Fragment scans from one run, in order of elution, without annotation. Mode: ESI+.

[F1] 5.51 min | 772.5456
184.0717 10
185.0765 1
496.3192 1
529.4777 1
653.4654 2
712.5452 10
737.5325 1
753.5215 1
755.5919 1
772.5447 100

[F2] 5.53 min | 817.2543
59.0633 4
163.1100 1
179.1029 7
179.1170 1
184.0737 13
219.1761 27
220.1779 5
233.1983 4
470.2164 5
470.2422 6
564.3395 5
564.3635 2
576.2549 2
688.3999 8
730.5380 100
744.4399 6
749.5612 3
752.5222 7
758.5841 3
759.5705 20
787.3206 4
796.5553 2
800.5137 12
800.5388 3

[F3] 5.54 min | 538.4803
59.0660 4
88.1143 19
149.0667 1
207.0346 8
281.0427 4
297.2095 4
451.3809 27
462.2529 5
478.2383 12
480.2501 16
538.4820 100

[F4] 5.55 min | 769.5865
162.9557 9
184.0730 74
185.0744 4
586.4291 9
586.5134 49
709.4097 9
709.4427 6
710.4174 100
710.4929 26
710.5339 6
711.5095 5
711.5483 20
751.5480 4
767.1033 4

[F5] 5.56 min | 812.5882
184.0732 11
627.5272 2
693.4364 1
752.5213 4
754.5339 100
812.5886 53

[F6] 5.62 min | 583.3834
163.1166 1
203.1410 2
219.1746 100
219.2023 1
548.5030 1
566.3857 2
583.3892 82

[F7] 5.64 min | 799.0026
113.1315 8
149.0189 9
149.0261 30
184.0717 100
279.1602 8
391.2610 41
391.2855 95
391.3089 10
392.2700 24
697.2808 6
740.4927 53

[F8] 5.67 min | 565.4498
59.0632 13
177.0920 1
303.2277 1
359.3044 1
429.3717 10
487.4230 1
489.3936 49
505.4388 5
507.3556 1
509.1924 2
547.4377 1
547.5076 1
548.3240 1
548.3862 1
548.4059 1
550.4202 2
565.4564 100

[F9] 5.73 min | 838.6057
184.0726 10
578.5205 2
778.5345 1
780.5500 100
838.6028 28

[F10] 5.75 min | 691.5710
184.0720 27
301.1399 4
413.2646 11
607.3306 1
691.5737 100

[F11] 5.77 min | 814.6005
184.0730 11
756.5527 100
814.6047 25

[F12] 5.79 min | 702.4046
125.0170 2
184.0698 100
185.0731 17
308.2961 10
684.5477 2
685.5522 4
685.5679 15

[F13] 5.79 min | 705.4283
86.0975 2
125.0001 5
184.0729 100
185.0759 54
186.0779 27
687.5689 11
703.3294 5

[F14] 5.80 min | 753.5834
124.9987 1
184.0735 32
185.0786 2
478.3314 1
524.3110 2
525.3080 1
542.4878 3
542.5023 1
543.4904 3
619.4662 2
620.4770 4
666.4794 3
666.5004 5
667.4897 5
668.4950 1
694.4496 1
703.5744 18
703.6267 1
704.5809 20
705.5693 1
725.5541 26
725.5999 1
726.5579 25
727.5565 1
743.4689 1
744.4590 1
744.4775 1
753.5795 100

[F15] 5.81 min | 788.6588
86.0979 3
184.0723 12
198.0880 2
647.5016 3
703.5800 6
717.5858 2
717.6234 1
730.5326 5
730.5863 1
780.5468 3
788.6504 100

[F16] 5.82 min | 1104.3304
184.0717 10
542.4870 2
542.5012 2
619.4323 3
666.4832 13
666.5251 1
667.4656 2
667.4966 3
703.5753 100
704.5663 4
704.5997 1
725.5570 100
726.5593 18
726.5814 2
726.5963 1
727.5523 5
743.4855 3
778.5101 4
778.5417 2
779.5467 7
780.5135 1
780.5419 7
780.5715 3
781.5861 1
802.5336 18
802.5751 4
803.5463 2
1104.3274 95

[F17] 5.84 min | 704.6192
86.0976 4
104.1074 1
125.0000 9
166.0622 2
184.0725 100
184.8557 1
184.9619 3
185.0750 46
503.5000 2
627.4939 2
686.5670 21
702.3330 9

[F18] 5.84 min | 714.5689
184.0727 29
280.2705 1
502.4836 2
502.5132 1
520.5018 1
520.5208 1
542.4936 15
543.4822 1
573.4865 58
666.4791 33
685.0246 1
703.5726 100
704.5734 4

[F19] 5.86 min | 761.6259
184.0726 22
703.5721 100
761.6185 24

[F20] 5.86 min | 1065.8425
124.9977 1
184.0730 12
542.4706 2
542.5015 2
666.4789 13
667.4749 2
703.5726 100
704.5444 3
704.5729 6
725.5536 55
726.5400 2
726.5637 2
726.5920 3
1065.8337 40

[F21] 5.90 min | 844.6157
184.0731 2
264.2689 5
490.4918 1
502.4967 3
504.5075 1
520.5095 3
542.3365 1
661.4415 1
744.5444 2
756.5545 1
757.5493 3
785.4528 5
785.5742 2
786.5798 10
844.6080 100

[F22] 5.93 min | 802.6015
184.0733 13
219.1740 5
220.1784 3
597.4807 1
619.4673 13
743.4594 14
744.5519 100

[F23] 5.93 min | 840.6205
184.0735 10
782.5671 100
840.6192 22

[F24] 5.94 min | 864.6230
184.0728 10
603.5265 1
604.5339 10
806.5677 100
846.6088 2
864.6201 25

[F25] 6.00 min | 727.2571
146.9839 3
184.0711 2
522.5222 4
543.4871 2
544.5010 50
586.4890 4
668.4963 100

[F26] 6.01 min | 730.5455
86.0982 3
125.0000 6
166.0619 1
184.0727 100
185.0757 44
529.5194 1
653.5067 1
712.5807 16
728.2557 8

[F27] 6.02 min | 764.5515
184.0734 11
337.2750 2
339.2909 1
579.5416 2
623.5010 45
705.6035 1
706.5463 7
706.6133 1
751.5768 1
762.1000 1
764.5467 100

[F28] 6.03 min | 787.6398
184.0742 24
711.5696 2
727.4629 1
727.5330 2
727.5704 7
728.4956 3
729.5831 100
754.5135 2

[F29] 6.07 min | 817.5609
184.0724 17
550.3248 2
623.5063 1
628.5282 2
645.4854 11
732.5551 1
759.5640 2
769.4731 15
806.5639 100
807.5724 8
808.5743 3
809.5840 4
810.5836 3

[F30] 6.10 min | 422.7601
86.0960 3
125.0000 2
163.0136 3
191.0378 1
222.0201 1
295.1916 5
367.1938 100
368.1932 1
372.2730 2
419.2531 6
422.7595 38

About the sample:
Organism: Homo sapiens
Sample: method: reversed-phase LC-MS QTOF positive mode; neuropathy: no neuropathy; clinical group: Diabetic; material: plasma
Data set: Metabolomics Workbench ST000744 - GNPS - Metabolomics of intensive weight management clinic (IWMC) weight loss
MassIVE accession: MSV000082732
